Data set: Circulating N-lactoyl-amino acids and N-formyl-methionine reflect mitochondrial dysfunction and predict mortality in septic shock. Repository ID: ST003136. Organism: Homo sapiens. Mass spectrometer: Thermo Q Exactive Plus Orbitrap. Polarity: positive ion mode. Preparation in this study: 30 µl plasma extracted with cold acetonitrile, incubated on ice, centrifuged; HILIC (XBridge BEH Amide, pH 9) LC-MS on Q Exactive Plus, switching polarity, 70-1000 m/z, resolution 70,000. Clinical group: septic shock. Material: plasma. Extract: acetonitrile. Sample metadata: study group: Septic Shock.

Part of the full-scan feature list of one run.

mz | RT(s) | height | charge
101.071 | 222 | 2.7e5 | -
495.062 | 222 | 2.6e5 | -
76.039 | 222 | 2.4e5 | -
550.062 | 222 | 2.4e5 | -
128.045 | 222 | 2.3e5 | -
219.113 | 222 | 2.2e5 | -
92.058 | 222 | 2.1e5 | -
339.048 | 222 | 1.9e5 | -
159.076 | 222 | 1.9e5 | -
397.044 | 222 | 1.8e5 | -
85.048 | 222 | 1.7e5 | -
874.074 | 222 | 1.6e5 | 1
873.075 | 222 | 1.5e5 | -
662.061 | 222 | 1.4e5 | -
113.107 | 222 | 1.3e5 | -
603.064 | 222 | 1.2e5 | 1
337.051 | 222 | 1.2e5 | -
656.069 | 222 | 1.1e5 | -
609.056 | 222 | 1.1e5 | -
310.176 | 222 | 1.0e5 | -
723.052 | 222 | 8.4e4 | -
196.067 | 222 | 7.6e4 | -
312.547 | 222 | 7.3e4 | -
142.061 | 222 | 7.3e4 | -
145.061 | 222 | 7.0e4 | -
383.331 | 222 | 7.0e4 | -
271.227 | 222 | 6.9e4 | -
472.554 | 222 | 6.8e4 | -
93.065 | 222 | 6.1e4 | -
392.050 | 222 | 6.1e4 | -
238.068 | 222 | 5.6e4 | -
207.113 | 222 | 5.6e4 | -
718.022 | 222 | 5.5e4 | -
870.078 | 222 | 5.4e4 | -
140.046 | 222 | 4.7e4 | -
456.332 | 223 | 6.1e5 | 1
144.066 | 223 | 5.6e5 | 1
302.123 | 223 | 5.0e5 | 1
127.050 | 223 | 4.6e5 | 1
114.055 | 223 | 3.7e5 | -
269.059 | 223 | 3.2e5 | -
271.075 | 223 | 2.9e5 | -
224.092 | 223 | 2.8e5 | -
208.043 | 223 | 2.6e5 | -
607.058 | 223 | 2.2e5 | -
660.063 | 223 | 2.2e5 | -
167.107 | 223 | 2.1e5 | -
126.022 | 223 | 2.1e5 | -
205.064 | 223 | 1.7e5 | -
658.066 | 223 | 1.7e5 | -
272.185 | 223 | 1.7e5 | -
124.039 | 223 | 1.6e5 | -
198.043 | 223 | 1.5e5 | -
295.075 | 223 | 1.4e5 | -
447.051 | 223 | 1.4e5 | -
180.065 | 223 | 1.4e5 | -
452.045 | 223 | 1.4e5 | -
140.016 | 223 | 1.3e5 | -
505.047 | 223 | 1.3e5 | -
311.069 | 223 | 1.2e5 | -
105.034 | 223 | 1.1e5 | -
158.081 | 223 | 1.0e5 | -
175.112 | 223 | 1.0e5 | -
90.055 | 223 | 1.0e5 | -
168.033 | 223 | 9.9e4 | -
108.081 | 223 | 9.0e4 | -
118.050 | 223 | 8.8e4 | -
185.117 | 223 | 8.7e4 | -
166.032 | 223 | 8.7e4 | -
871.078 | 223 | 8.2e4 | -
664.058 | 223 | 8.0e4 | -
271.206 | 223 | 7.7e4 | -
155.070 | 223 | 7.6e4 | -
420.550 | 223 | 7.5e4 | -
387.165 | 223 | 6.1e4 | -
113.071 | 223 | 6.1e4 | -
131.082 | 223 | 5.8e4 | -
449.047 | 223 | 5.4e4 | -
154.050 | 223 | 5.1e4 | -
81.070 | 223 | 5.0e4 | -
299.258 | 223 | 4.8e4 | -
167.070 | 223 | 4.8e4 | -
188.128 | 224 | 6.5e5 | -
206.085 | 224 | 4.7e5 | -
204.087 | 224 | 4.3e5 | -
500.285 | 224 | 4.2e5 | 1
203.048 | 224 | 3.9e5 | -
142.123 | 224 | 3.9e5 | -
160.097 | 224 | 2.7e5 | -
216.044 | 224 | 2.6e5 | -
217.107 | 224 | 2.5e5 | -
188.074 | 224 | 2.4e5 | -
174.076 | 224 | 2.3e5 | -
186.076 | 224 | 2.2e5 | -
157.061 | 224 | 2.2e5 | -
86.060 | 224 | 2.0e5 | -
141.066 | 224 | 2.0e5 | -
236.095 | 224 | 1.8e5 | -
124.112 | 224 | 1.8e5 | -
468.153 | 224 | 1.8e5 | -
259.050 | 224 | 1.7e5 | -
153.091 | 224 | 1.6e5 | -
98.060 | 224 | 1.3e5 | -
190.107 | 224 | 1.3e5 | -
222.097 | 224 | 1.3e5 | -
120.011 | 224 | 1.3e5 | -
107.086 | 224 | 9.9e4 | -
100.039 | 224 | 9.6e4 | -
173.081 | 224 | 9.0e4 | -
125.096 | 224 | 8.5e4 | -
337.176 | 224 | 7.5e4 | -
157.086 | 224 | 7.5e4 | -
198.062 | 224 | 7.2e4 | -
153.066 | 224 | 6.9e4 | -
252.144 | 224 | 6.4e4 | -
96.068 | 224 | 6.0e4 | -
190.144 | 224 | 5.7e4 | -
154.061 | 224 | 5.3e4 | -
182.048 | 226 | 1.1e6 | -
125.071 | 226 | 5.7e5 | -
123.055 | 226 | 4.6e5 | -
113.060 | 226 | 3.6e5 | -
187.071 | 226 | 3.1e5 | -
153.041 | 226 | 2.5e5 | -
170.970 | 226 | 2.4e5 | -
97.076 | 226 | 1.9e5 | -
255.098 | 226 | 1.8e5 | -
418.186 | 226 | 1.3e5 | -
135.080 | 226 | 9.0e4 | -
160.060 | 226 | 6.6e4 | -
146.980 | 226 | 6.4e4 | -
204.123 | 226 | 5.6e4 | -
268.102 | 226 | 5.4e4 | -
109.101 | 226 | 4.6e4 | -
271.092 | 227 | 1.2e6 | 1
175.071 | 227 | 6.5e5 | 1
544.311 | 227 | 5.1e5 | 1
442.153 | 227 | 4.0e5 | 1
315.232 | 227 | 3.2e5 | 1
297.221 | 227 | 1.7e5 | -
128.071 | 227 | 1.4e5 | -
227.040 | 227 | 1.3e5 | -
393.223 | 227 | 1.3e5 | -
333.242 | 227 | 1.2e5 | -
351.253 | 227 | 1.1e5 | -
230.102 | 227 | 1.1e5 | -
102.066 | 227 | 1.0e5 | -
445.595 | 227 | 7.2e4 | -
126.055 | 227 | 7.0e4 | -
262.111 | 227 | 7.0e4 | -
301.118 | 227 | 6.8e4 | -
143.082 | 227 | 6.0e4 | -
156.102 | 227 | 5.8e4 | -
131.058 | 227 | 5.5e4 | -
219.138 | 227 | 5.3e4 | -
196.061 | 228 | 8.7e5 | 1
286.140 | 228 | 7.0e5 | 1
175.075 | 228 | 5.5e5 | -
254.220 | 228 | 4.8e5 | -
147.080 | 228 | 3.4e5 | -
85.028 | 228 | 3.1e5 | -
323.171 | 228 | 2.7e5 | 1
454.316 | 228 | 2.6e5 | -
150.113 | 228 | 1.9e5 | -
196.047 | 228 | 1.8e5 | -
256.224 | 228 | 1.6e5 | -
299.139 | 228 | 1.3e5 | -
229.155 | 228 | 1.2e5 | -
187.097 | 228 | 1.2e5 | -
430.295 | 228 | 1.1e5 | -
239.091 | 228 | 1.1e5 | -
198.051 | 228 | 8.2e4 | -
221.081 | 228 | 8.0e4 | -
256.118 | 228 | 7.9e4 | -
140.082 | 228 | 6.9e4 | -
279.159 | 228 | 6.6e4 | -
237.149 | 228 | 5.8e4 | -
72.044 | 228 | 4.7e4 | -
244.066 | 229 | 9.4e5 | -
189.069 | 229 | 4.9e5 | -
180.102 | 229 | 3.9e5 | -
252.125 | 229 | 3.3e5 | -
120.044 | 229 | 2.8e5 | -
243.069 | 229 | 2.4e5 | -
253.109 | 229 | 2.3e5 | -
270.135 | 229 | 2.1e5 | -
298.128 | 229 | 1.8e5 | -
138.055 | 229 | 1.7e5 | -
555.310 | 229 | 1.7e5 | -
374.109 | 229 | 1.7e5 | -
285.083 | 229 | 1.2e5 | -
448.306 | 229 | 1.0e5 | -
251.128 | 229 | 9.7e4 | -
221.041 | 229 | 6.1e4 | -
235.098 | 229 | 6.0e4 | -
95.060 | 229 | 5.1e4 | -
266.139 | 230 | 9.7e5 | 1
100.022 | 230 | 5.7e5 | -
100.112 | 230 | 4.8e5 | -
274.119 | 230 | 4.2e5 | 1
302.196 | 230 | 4.2e5 | 1
255.212 | 230 | 3.9e5 | -
229.118 | 230 | 3.6e5 | -
347.222 | 230 | 3.4e5 | -
466.316 | 230 | 2.7e5 | 1
251.075 | 230 | 2.5e5 | -
99.055 | 230 | 2.0e5 | -
365.232 | 230 | 1.8e5 | -
541.264 | 230 | 1.7e5 | -
231.134 | 230 | 1.5e5 | -
383.112 | 230 | 1.4e5 | -
246.043 | 230 | 1.4e5 | -
264.054 | 230 | 1.3e5 | -
322.042 | 230 | 1.1e5 | -
256.821 | 230 | 1.1e5 | -
180.087 | 230 | 9.9e4 | -
112.039 | 230 | 9.5e4 | -
254.824 | 230 | 8.7e4 | -
119.086 | 230 | 8.1e4 | -
507.157 | 230 | 7.5e4 | -
95.086 | 230 | 7.3e4 | -
97.040 | 230 | 7.1e4 | -
314.779 | 230 | 6.9e4 | -
239.106 | 230 | 5.4e4 | -
221.092 | 230 | 5.2e4 | -
277.209 | 230 | 4.9e4 | -
316.776 | 230 | 4.7e4 | -
80.948 | 232 | 8.3e5 | -
298.115 | 232 | 6.6e5 | -
179.037 | 232 | 5.5e5 | -
118.065 | 232 | 5.4e5 | -
269.138 | 232 | 4.9e5 | -
166.072 | 232 | 4.1e5 | -
337.142 | 232 | 3.4e5 | 1
528.317 | 232 | 3.3e5 | -
144.045 | 232 | 3.1e5 | -
82.945 | 232 | 3.1e5 | -
269.088 | 232 | 2.9e5 | -
530.333 | 232 | 2.8e5 | 1
300.057 | 232 | 2.6e5 | -
301.253 | 232 | 2.3e5 | -
477.285 | 232 | 2.3e5 | -
96.922 | 232 | 2.2e5 | -
206.118 | 232 | 2.1e5 | -
346.064 | 232 | 2.1e5 | -
143.107 | 232 | 2.1e5 | -
89.035 | 232 | 1.5e5 | -
309.133 | 232 | 1.5e5 | -
283.242 | 232 | 1.4e5 | -
408.180 | 232 | 1.3e5 | -
502.101 | 232 | 1.3e5 | -
299.237 | 232 | 1.2e5 | -
198.862 | 232 | 1.2e5 | -
196.865 | 232 | 1.2e5 | -
178.053 | 232 | 1.1e5 | -
141.018 | 232 | 1.0e5 | -
175.030 | 232 | 1.0e5 | -
201.051 | 232 | 8.8e4 | -
371.138 | 232 | 8.7e4 | -
140.904 | 232 | 8.3e4 | -
188.092 | 232 | 7.9e4 | -
553.294 | 232 | 7.5e4 | -
273.221 | 232 | 7.4e4 | -
98.919 | 232 | 7.2e4 | -
445.160 | 232 | 6.9e4 | -
343.006 | 232 | 6.6e4 | -
112.896 | 232 | 6.4e4 | -
335.067 | 232 | 6.1e4 | -
364.142 | 232 | 6.0e4 | -
250.988 | 232 | 5.8e4 | -
312.156 | 232 | 5.8e4 | -
185.056 | 232 | 5.6e4 | -
203.081 | 232 | 5.1e4 | -
258.818 | 232 | 5.0e4 | -
372.202 | 232 | 4.7e4 | -
535.288 | 233 | 7.6e5 | 1
134.060 | 233 | 5.9e5 | -
360.069 | 233 | 3.5e5 | -
287.100 | 233 | 2.8e5 | -
170.081 | 233 | 2.4e5 | -
249.021 | 233 | 2.3e5 | -
433.258 | 233 | 1.9e5 | -
557.270 | 233 | 1.5e5 | -
549.267 | 233 | 1.2e5 | -
533.272 | 233 | 1.2e5 | -
189.087 | 233 | 1.1e5 | -
172.072 | 233 | 1.1e5 | -
331.115 | 233 | 9.6e4 | -
138.907 | 233 | 9.5e4 | -
615.228 | 233 | 7.8e4 | -
173.129 | 233 | 7.3e4 | -
168.077 | 233 | 7.1e4 | -
345.002 | 233 | 6.9e4 | -
444.151 | 233 | 6.6e4 | -
191.107 | 233 | 6.4e4 | -
223.088 | 233 | 6.2e4 | -
146.038 | 233 | 6.0e4 | -
270.170 | 233 | 6.0e4 | -
718.022 | 233 | 5.4e4 | -
162.076 | 234 | 8.1e5 | -
430.316 | 234 | 4.4e5 | 1
245.096 | 234 | 3.4e5 | -
206.150 | 234 | 3.1e5 | -
190.061 | 234 | 2.9e5 | -
291.069 | 234 | 1.4e5 | -
263.139 | 234 | 8.9e4 | -
98.071 | 234 | 8.6e4 | -
291.119 | 234 | 7.7e4 | -
320.096 | 234 | 6.2e4 | -
175.033 | 234 | 6.1e4 | -
274.165 | 234 | 5.9e4 | -
307.043 | 234 | 4.8e4 | -
230.054 | 235 | 1.2e6 | -
431.181 | 235 | 7.0e5 | 1
168.066 | 235 | 3.9e5 | -
186.113 | 235 | 2.8e5 | 1
220.129 | 235 | 2.6e5 | -
134.027 | 235 | 2.3e5 | -
171.063 | 235 | 1.4e5 | -
263.103 | 235 | 1.0e5 | -
88.022 | 235 | 9.0e4 | -
571.249 | 235 | 8.0e4 | -
246.028 | 235 | 7.5e4 | -
211.069 | 235 | 5.6e4 | -
257.100 | 235 | 4.7e4 | -
313.101 | 237 | 2.4e5 | 1
300.181 | 237 | 1.0e5 | -
326.196 | 237 | 7.3e4 | -
172.133 | 237 | 6.4e4 | -
194.054 | 237 | 5.5e4 | -
501.263 | 238 | 1.6e5 | -
461.906 | 238 | 1.5e5 | -
568.348 | 238 | 7.7e4 | -
224.074 | 238 | 6.6e4 | -
190.077 | 238 | 5.4e4 | -
183.069 | 239 | 3.2e5 | 1
75.055 | 239 | 2.2e5 | -
73.076 | 239 | 2.0e5 | -
205.051 | 239 | 1.9e5 | -
158.027 | 239 | 1.4e5 | -
136.049 | 239 | 9.1e4 | -
217.997 | 239 | 8.5e4 | -
275.106 | 239 | 8.5e4 | -
210.996 | 239 | 7.9e4 | -
195.088 | 239 | 6.6e4 | -
297.088 | 239 | 6.1e4 | -
196.097 | 239 | 5.9e4 | -
189.014 | 239 | 5.4e4 | -
86.096 | 241 | 1.3e6 | -
104.992 | 241 | 2.6e5 | -
160.133 | 241 | 1.7e5 | -
251.128 | 241 | 1.2e5 | -
484.092 | 241 | 1.0e5 | -
290.196 | 241 | 9.5e4 | -
346.018 | 241 | 6.7e4 | -
99.092 | 241 | 6.4e4 | -
486.089 | 241 | 6.1e4 | -
209.117 | 241 | 5.8e4 | -
158.154 | 241 | 5.7e4 | -
222.097 | 241 | 5.0e4 | -
128.954 | 241 | 4.9e4 | -
244.154 | 242 | 1.1e6 | 1
428.301 | 242 | 2.8e5 | 1
199.001 | 242 | 1.8e5 | -
118.065 | 243 | 5.8e5 | -
138.055 | 243 | 3.0e5 | -
176.037 | 243 | 1.3e5 | -
525.330 | 243 | 1.3e5 | -
265.035 | 243 | 1.2e5 | -
475.132 | 243 | 1.2e5 | -
565.261 | 244 | 9.5e5 | 1
146.060 | 244 | 8.3e5 | -
91.054 | 244 | 8.0e5 | -
409.186 | 244 | 4.5e5 | -
132.081 | 244 | 4.3e5 | -
587.243 | 244 | 3.0e5 | -
462.197 | 244 | 2.8e5 | -
291.031 | 244 | 2.7e5 | -
130.065 | 244 | 2.3e5 | -
293.056 | 244 | 1.9e5 | -
206.095 | 244 | 1.9e5 | -
176.128 | 244 | 1.9e5 | -
427.207 | 244 | 1.9e5 | -
268.104 | 244 | 1.7e5 | -
467.152 | 244 | 1.6e5 | -
170.060 | 244 | 1.4e5 | -
462.233 | 244 | 9.6e4 | -
128.107 | 244 | 9.5e4 | -
126.012 | 245 | 6.5e5 | -
708.358 | 245 | 3.7e5 | 1
260.047 | 245 | 2.8e5 | -
436.122 | 245 | 2.4e5 | -
74.024 | 245 | 1.9e5 | -
156.102 | 245 | 1.7e5 | -
117.057 | 245 | 1.4e5 | -
115.039 | 245 | 1.3e5 | -
116.082 | 245 | 9.8e4 | -
314.147 | 245 | 9.7e4 | -
190.086 | 247 | 1.2e6 | 1
121.078 | 247 | 8.0e5 | -
